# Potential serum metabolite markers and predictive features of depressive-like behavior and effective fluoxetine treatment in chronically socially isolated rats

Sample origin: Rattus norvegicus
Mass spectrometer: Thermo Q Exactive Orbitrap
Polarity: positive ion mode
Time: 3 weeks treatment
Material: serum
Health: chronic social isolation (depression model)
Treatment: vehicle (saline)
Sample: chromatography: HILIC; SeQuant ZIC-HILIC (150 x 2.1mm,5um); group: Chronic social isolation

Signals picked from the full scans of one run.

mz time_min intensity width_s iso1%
123.085 14.30 1.4e6 46 -
60.056 14.30 3.9e5 20 -
120.065 14.30 2.8e5 135 5
713.841 14.30 4.7e4 20 75
351.157 14.30 4.2e4 17 -
83.080 14.30 3.9e4 43 -
176.103 14.30 2.8e4 59 -
270.977 14.30 2.4e4 30 -
182.081 14.30 2.2e4 53 -
83.069 14.36 9.1e4 43 -
158.964 14.36 5.9e4 119 -
88.050 14.36 4.9e4 119 -
684.252 14.36 2.4e4 17 -
83.073 14.36 2.3e4 23 -
229.129 14.42 8.4e5 13 -
296.127 14.47 1.7e5 13 -
74.096 14.52 1.5e6 59 -
64.016 14.52 1.4e6 39 -
74.060 14.52 5.8e5 168 -
187.144 14.52 2.7e5 13 -
133.133 14.52 1.1e5 17 -
253.199 14.52 8.5e4 13 -
142.122 14.52 7.1e4 744 -
227.175 14.52 5.5e4 13 -
294.226 14.52 4.0e4 33 -
136.048 14.52 2.9e4 63 -
106.086 14.52 2.4e4 151 -
151.030 14.58 3.8e4 96 -
174.112 14.58 2.8e4 53 -
86.023 14.58 2.7e4 132 -
145.097 14.58 2.3e4 36 -
105.042 14.63 9.2e5 23 -
413.265 14.63 2.9e4 89 -
100.079 14.63 2.5e4 23 -
180.086 14.69 8.7e5 13 6
130.159 14.69 4.1e5 30 -
162.076 14.69 3.6e5 20 -
225.131 14.69 3.3e5 13 -
172.108 14.69 1.5e5 13 -
202.068 14.69 1.3e5 13 -
203.140 14.69 7.4e4 10 -
217.154 14.69 5.9e4 10 -
248.061 14.69 5.8e4 13 -
85.028 14.69 5.0e4 13 -
322.186 14.69 4.5e4 16 -
145.049 14.69 4.4e4 20 -
127.039 14.69 3.6e4 20 -
165.046 14.69 2.6e4 16 -
123.040 14.74 7.8e5 39 -
220.105 14.74 5.3e5 10 -
199.118 14.74 1.5e5 13 -
114.558 14.74 7.6e4 62 -
166.054 14.74 6.0e4 66 -
124.024 14.74 4.9e4 79 -
154.036 14.74 4.4e4 56 -
212.139 14.74 4.1e4 16 -
82.013 14.74 2.4e4 59 -
198.123 14.80 7.7e5 13 -
154.133 14.80 1.9e5 13 -
169.045 14.80 8.9e4 66 -
152.032 14.80 2.8e4 66 -
178.086 14.80 2.3e4 105 -
237.195 14.85 4.6e5 16 12
260.160 14.85 2.6e5 20 14
266.186 14.85 6.9e4 16 -
95.044 14.85 3.8e4 86 -
165.051 14.91 1.4e6 62 11
192.061 14.91 1.0e6 69 3
164.066 14.91 6.2e5 66 12
153.032 14.91 5.9e5 66 -
152.036 14.91 5.4e5 66 10
123.055 14.91 5.1e5 192 -
94.045 14.91 2.8e5 59 -
152.038 14.91 1.9e5 66 -
204.147 14.91 1.6e5 13 -
255.133 14.91 1.5e5 43 20
158.128 14.91 1.4e5 13 -
206.077 14.91 1.4e5 76 -
884.705 14.91 9.5e4 13 -
125.038 14.91 9.5e4 66 -
124.041 14.91 9.3e4 69 -
83.052 14.91 9.1e4 33 -
240.105 14.91 8.8e4 56 -
141.051 14.91 7.3e4 66 -
884.453 14.91 6.2e4 13 -
177.996 14.91 4.1e4 76 -
151.041 14.91 3.5e4 49 -
75.055 14.91 3.2e4 16 -
183.061 14.91 2.5e4 43 -
94.547 14.91 2.5e4 33 -
123.085 14.96 1.6e6 49 -
141.113 14.96 4.1e5 13 -
110.008 14.96 1.6e5 66 14
170.041 14.96 1.2e5 79 -
193.062 14.96 8.0e4 72 -
404.174 14.96 7.6e4 16 -
265.015 14.96 5.0e4 39 -
211.056 14.96 4.2e4 79 -
184.056 14.96 3.1e4 43 -
248.982 14.96 2.8e4 86 -
238.081 14.96 2.4e4 49 -
197.103 15.12 5.1e5 13 10
110.020 15.12 2.5e5 13 -
276.155 15.12 1.7e5 13 -
219.085 15.12 1.1e5 13 -
211.119 15.12 1.1e5 13 -
206.114 15.12 7.7e4 16 -
110.071 15.12 6.1e4 26 -
152.081 15.12 2.9e4 17 -
94.545 15.18 2.9e4 79 -
228.097 15.18 2.3e4 26 -
64.016 15.24 1.1e6 17 -
219.133 15.24 1.7e5 13 -
240.101 15.24 2.9e4 46 -
216.145 15.29 3.2e5 17 -
225.123 15.29 2.8e5 20 -
317.181 15.29 1.9e5 13 -
223.074 15.29 1.7e5 13 -
108.576 15.29 1.6e5 17 -
288.118 15.29 6.5e4 13 -
146.060 15.29 5.0e4 671 -
151.030 15.29 3.8e4 108 -
124.043 15.29 3.1e4 33 -
241.081 15.29 2.7e4 115 -
108.057 15.29 2.4e4 99 -
133.063 15.29 2.2e4 33 -
167.089 15.29 2.2e4 17 -
125.986 15.29 2.2e4 39 -
130.086 15.35 8.4e5 20 -
196.153 15.35 7.7e5 13 -
143.118 15.35 7.2e5 13 -
241.030 15.35 6.9e5 13 -
84.057 15.35 4.8e5 26 -
245.037 15.35 4.2e5 13 -
141.113 15.35 4.0e5 30 -
285.118 15.35 3.9e5 13 -
101.079 15.35 3.4e5 69 -
210.121 15.35 3.1e5 13 -
249.044 15.35 2.8e5 13 -
279.685 15.35 2.3e5 17 26
156.076 15.35 1.9e5 17 -
124.089 15.35 1.6e5 102 -
239.138 15.35 1.5e5 13 -
232.102 15.35 9.8e4 13 -
328.320 15.35 6.8e4 1043 -
100.072 15.35 4.2e4 59 -
165.047 15.35 2.8e4 46 -
184.144 15.35 2.5e4 49 -
174.081 15.35 2.2e4 43 -
189.134 15.40 1.2e6 13 -
114.066 15.40 6.4e5 53 -
168.076 15.40 3.1e5 30 -
203.139 15.40 1.3e5 13 -
260.196 15.40 4.6e4 16 -
299.182 15.40 2.9e4 112 -
127.050 15.40 2.6e4 102 -
112.006 15.40 2.4e4 72 -
60.056 15.46 3.6e5 13 -
81.047 15.46 3.7e4 73 -
303.165 15.46 3.2e4 20 -
154.990 15.51 1.6e6 13 -
138.995 15.51 1.1e6 13 -
110.020 15.51 9.3e5 13 -
223.988 15.51 8.0e5 13 -
224.011 15.51 7.0e5 13 -
180.989 15.51 4.3e5 13 -
139.988 15.51 3.5e5 13 -
195.993 15.51 3.4e5 13 -
141.958 15.51 3.4e5 13 -
196.016 15.51 3.4e5 13 -
180.021 15.51 3.1e5 13 -
181.014 15.51 1.9e5 13 -
157.006 15.51 1.9e5 13 -
169.977 15.51 1.7e5 13 -
181.988 15.51 1.7e5 13 -
155.973 15.51 1.7e5 13 -
141.983 15.51 1.5e5 13 -
186.981 15.51 1.5e5 13 -
153.011 15.51 1.5e5 13 -
195.005 15.51 1.5e5 17 -
167.998 15.51 1.4e5 16 -
226.011 15.51 1.3e5 13 -
259.139 15.51 1.3e5 13 -
178.990 15.51 1.3e5 20 -
354.931 15.51 1.1e5 13 -
137.987 15.51 1.1e5 20 -
201.990 15.51 1.1e5 13 -
128.950 15.51 1.1e5 26 -
113.963 15.51 1.1e5 13 -
152.994 15.51 1.0e5 23 -
200.996 15.51 9.4e4 20 -
103.955 15.51 7.4e4 13 -
209.946 15.51 7.1e4 13 -
228.007 15.51 5.2e4 13 -
288.202 15.57 5.9e5 13 -
202.154 15.57 4.6e4 16 -
127.086 15.57 2.5e4 112 -
169.042 15.57 2.2e4 33 -
246.144 15.62 2.7e5 16 -
238.089 15.62 6.4e4 56 -
393.296 15.62 6.2e4 109 -
159.112 15.62 4.5e4 26 -
80.948 15.62 3.9e4 102 -
107.967 15.62 2.4e4 109 -
139.097 15.62 2.2e4 23 -
152.107 15.62 2.2e4 59 -
406.328 15.62 2.1e4 20 -
304.161 15.68 8.4e5 13 -
141.113 15.68 3.6e5 13 -
286.175 15.68 1.5e5 30 -
196.180 15.68 9.1e4 13 -
250.177 15.68 6.1e4 102 -
189.073 15.68 5.1e4 115 -
125.986 15.68 2.9e4 23 -
308.654 15.68 2.7e4 13 -
210.121 15.73 2.2e5 16 -
84.066 15.73 5.4e4 30 -
144.982 15.79 5.7e5 20 -
170.128 15.79 9.5e4 20 -
171.112 15.79 5.9e4 16 -
153.102 15.79 5.0e4 20 -
196.105 15.79 4.8e4 20 -
172.108 15.79 2.8e4 16 -
203.139 15.84 8.6e5 13 -
114.066 15.84 6.2e5 26 -
123.055 15.84 6.0e5 95 -
141.113 15.84 3.5e5 33 -
299.134 15.84 2.6e5 13 -
102.128 15.84 1.6e5 969 -
205.154 15.84 1.1e5 16 -
178.070 15.84 6.7e4 76 -
164.920 15.84 4.8e4 20 -
110.008 15.84 4.8e4 20 -
156.042 15.84 4.2e4 247 -
254.093 15.84 4.2e4 125 -
140.107 15.84 4.0e4 23 -
388.341 15.84 3.1e4 46 -
808.579 15.84 2.8e4 23 -
272.160 15.84 2.7e4 26 -
145.097 15.84 2.6e4 26 -
342.335 15.84 2.5e4 26 -
205.041 15.84 2.4e4 66 -
545.341 15.84 2.2e4 53 -
74.096 15.89 1.7e6 53 -
88.075 15.89 9.0e5 208 -
192.074 15.89 8.7e5 16 8
84.081 15.89 8.1e5 66 -
204.134 15.89 2.7e5 13 -
60.045 15.89 2.5e5 43 -
109.076 15.89 1.9e5 20 -
214.056 15.89 1.6e5 16 -
171.089 15.89 1.5e5 20 -
205.118 15.89 9.4e4 13 -
126.102 15.89 8.9e4 16 -
190.131 15.89 5.1e4 23 -
125.084 15.89 4.1e4 13 -
81.047 15.89 3.8e4 33 -
238.115 15.89 3.5e4 112 -
96.068 15.89 3.0e4 13 -
158.154 15.89 2.6e4 214 -
168.065 15.89 2.6e4 115 -
151.086 15.89 2.6e4 132 -
206.073 15.89 2.4e4 49 -
196.003 15.89 2.2e4 36 -
276.154 15.95 1.5e6 13 11
144.113 15.95 1.2e5 16 -
298.136 15.95 1.2e5 13 -
211.116 15.95 9.6e4 23 -
208.180 15.95 6.8e4 13 -
233.098 15.95 2.8e4 20 -
105.070 15.95 2.2e4 63 -
156.083 16.11 1.5e6 16 -
156.082 16.11 1.0e6 16 -
156.071 16.11 1.0e6 13 -
93.044 16.11 1.0e6 10 -
130.159 16.11 5.5e5 89 -
60.045 16.11 2.6e5 20 -
156.066 16.11 2.4e5 13 -
156.087 16.11 2.4e5 13 -
160.096 16.11 1.8e5 293 -
224.051 16.11 1.6e5 16 -
167.091 16.11 1.3e5 10 -
107.060 16.11 1.3e5 16 -
157.097 16.11 1.0e5 16 -
118.065 16.11 9.6e4 36 -
355.109 16.11 7.9e4 16 -
377.091 16.11 7.8e4 20 -
333.115 16.11 7.0e4 13 -
238.109 16.11 5.9e4 122 -
215.125 16.11 5.6e4 43 -
141.102 16.11 5.0e4 53 -
374.075 16.11 4.1e4 13 -
128.081 16.11 4.1e4 72 -
149.071 16.11 4.1e4 36 -
238.067 16.11 3.7e4 23 -
235.089 16.11 3.6e4 69 -
150.055 16.11 3.0e4 102 -
133.063 16.11 3.0e4 26 -
145.105 16.11 2.3e4 53 -
226.164 16.11 2.2e4 89 -
164.084 16.17 1.4e6 13 -
311.145 16.17 6.5e5 13 -
164.090 16.17 6.4e5 13 -
111.055 16.17 5.2e5 20 -
111.068 16.17 4.5e5 13 -
117.075 16.17 3.8e5 13 -
112.087 16.17 3.5e5 13 -
82.052 16.17 3.2e5 13 -
333.127 16.17 3.1e5 16 16
138.066 16.17 2.5e5 16 -
320.156 16.17 2.2e5 13 -
117.082 16.17 1.7e5 13 -
256.000 16.17 1.7e5 20 -
139.050 16.17 1.6e5 13 -
218.149 16.17 1.2e5 16 -
365.064 16.17 1.2e5 16 -
134.071 16.17 9.4e4 20 -
75.100 16.17 8.5e4 271 -
179.055 16.17 5.6e4 13 -
240.028 16.17 5.0e4 16 -
270.016 16.17 4.8e4 26 -
148.096 16.17 4.6e4 26 -
121.039 16.17 4.0e4 20 -
256.175 16.17 3.1e4 132 -
105.044 16.17 3.1e4 92 -
520.507 16.17 3.0e4 102 -
92.037 16.17 2.9e4 29 -
84.081 16.22 8.7e5 39 -
187.069 16.22 7.0e5 16 -
84.057 16.22 5.9e5 49 8
220.088 16.22 1.7e5 883 -
83.052 16.22 1.2e5 30 -
342.138 16.22 9.4e4 13 -
238.111 16.22 7.8e4 201 -
138.091 16.22 7.5e4 76 -
446.770 16.22 6.8e4 16 -
520.133 16.22 6.3e4 13 -
136.087 16.22 5.8e4 20 -
194.032 16.22 5.7e4 16 -
182.139 16.22 5.6e4 20 -
296.115 16.22 5.6e4 13 -
83.040 16.22 5.3e4 128 -
156.138 16.22 4.7e4 366 -
68.049 16.22 3.0e4 43 -
129.104 16.22 2.9e4 36 -
368.423 16.22 2.7e4 43 -
180.102 16.22 2.7e4 132 -
160.181 16.22 2.5e4 46 -
72.044 16.22 2.4e4 92 -
182.009 16.22 2.4e4 43 -
75.056 16.22 2.1e4 112 -
116.070 16.28 1.1e6 13 -
64.016 16.28 1.1e6 85 -
200.040 16.28 5.3e5 23 8
72.081 16.28 3.9e5 118 -
262.139 16.28 1.2e5 13 -
83.068 16.28 9.6e4 23 -
318.128 16.28 9.1e4 23 -
83.080 16.28 4.1e4 13 -
196.126 16.28 3.5e4 72 -
115.597 16.33 4.2e4 23 -
116.107 16.39 1.3e5 82 -
260.171 16.39 6.4e4 20 -
130.122 16.44 1.8e5 13 -
318.201 16.44 1.5e5 16 -
223.144 16.44 7.6e4 13 -
253.129 16.44 7.2e4 16 -
70.065 16.50 6.5e5 13 4
523.341 16.50 5.4e5 13 -
114.102 16.50 4.0e5 16 -
60.045 16.50 2.6e5 13 -
131.129 16.50 2.0e5 16 -
138.105 16.50 1.8e5 13 -
167.104 16.50 1.6e5 13 -
184.129 16.50 1.6e5 13 -
179.089 16.50 1.5e5 16 -
122.084 16.50 1.5e5 16 -
115.086 16.50 1.0e5 16 -
74.023 16.50 9.6e4 13 -
275.043 16.50 8.0e4 13 -
213.074 16.50 4.8e4 13 -
100.078 16.50 4.5e4 39 -
180.073 16.50 4.2e4 16 -
145.985 16.50 3.1e4 16 -
83.045 16.50 2.8e4 23 -
168.065 16.50 2.7e4 33 -
128.062 16.50 2.7e4 161 -
140.081 16.50 2.4e4 30 -
241.081 16.50 2.4e4 23 -
175.125 16.55 1.1e6 20 -
184.123 16.55 6.8e5 16 -
175.129 16.55 5.4e5 16 -
359.238 16.55 3.8e5 16 -
157.108 16.55 2.4e5 16 -
207.108 16.55 1.3e5 16 -
545.323 16.55 8.4e4 13 -
292.197 16.55 8.4e4 16 -
857.170 16.55 5.5e4 13 -
403.148 16.55 4.8e4 13 -
381.219 16.55 4.2e4 13 -
